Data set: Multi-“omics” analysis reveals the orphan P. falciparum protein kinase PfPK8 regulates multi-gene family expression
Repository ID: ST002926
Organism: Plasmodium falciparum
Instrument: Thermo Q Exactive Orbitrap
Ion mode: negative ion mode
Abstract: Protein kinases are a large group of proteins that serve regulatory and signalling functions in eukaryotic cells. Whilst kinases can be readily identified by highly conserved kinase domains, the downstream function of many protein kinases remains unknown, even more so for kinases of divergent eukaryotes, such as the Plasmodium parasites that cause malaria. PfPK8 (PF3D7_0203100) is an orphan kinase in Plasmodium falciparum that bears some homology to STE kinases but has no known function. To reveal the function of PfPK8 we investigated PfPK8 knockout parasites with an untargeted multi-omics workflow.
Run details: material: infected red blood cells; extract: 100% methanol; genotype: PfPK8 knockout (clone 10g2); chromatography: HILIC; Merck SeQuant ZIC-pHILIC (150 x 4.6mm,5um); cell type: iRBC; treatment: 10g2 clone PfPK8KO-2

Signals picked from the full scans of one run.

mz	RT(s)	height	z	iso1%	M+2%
237.100	606	3.0e6	-	-	-
237.066	607	3.2e6	-	-	-
373.130	607	8.0e5	-	-	-
135.031	608	6.7e6	1	6	-
237.123	609	2.4e6	1	10	-
237.060	614	1.8e6	-	-	-
164.072	615	3.5e6	1	11	-
690.431	618	8.2e5	-	-	-
144.030	618	5.2e5	-	-	-
237.071	622	3.3e6	-	-	-
237.045	622	6.0e5	-	-	-
237.111	626	5.4e6	-	-	-
237.137	626	1.2e6	-	-	-
237.131	627	2.4e6	-	-	-
146.046	628	1.2e6	-	-	-
951.388	628	1.1e6	-	-	-
299.092	629	8.5e6	1	11	5
237.071	629	5.4e6	-	-	-
478.190	629	8.1e5	-	-	-
237.117	630	8.3e6	1	9	-
237.058	630	3.7e6	-	-	-
475.264	630	5.1e5	-	-	-
237.091	632	4.7e8	1	9	4
475.190	632	4.3e7	1	20	11
713.289	632	3.0e6	1	26	14
1189.486	632	6.8e5	1	73	44
952.391	632	5.2e5	-	-	-
497.172	645	1.1e6	1	19	12
259.073	647	8.7e5	-	-	-
915.596	648	9.7e5	1	51	20
620.272	648	5.9e5	1	33	10
130.087	651	1.1e7	1	7	-
267.074	651	9.4e5	1	12	-
259.130	651	6.6e5	1	12	-
109.004	651	6.4e5	-	-	-
135.031	651	5.1e5	1	7	-
514.326	652	1.1e6	1	25	-
382.173	655	3.8e6	1	19	3
233.078	655	5.2e5	1	8	-
438.236	657	5.4e5	1	25	-
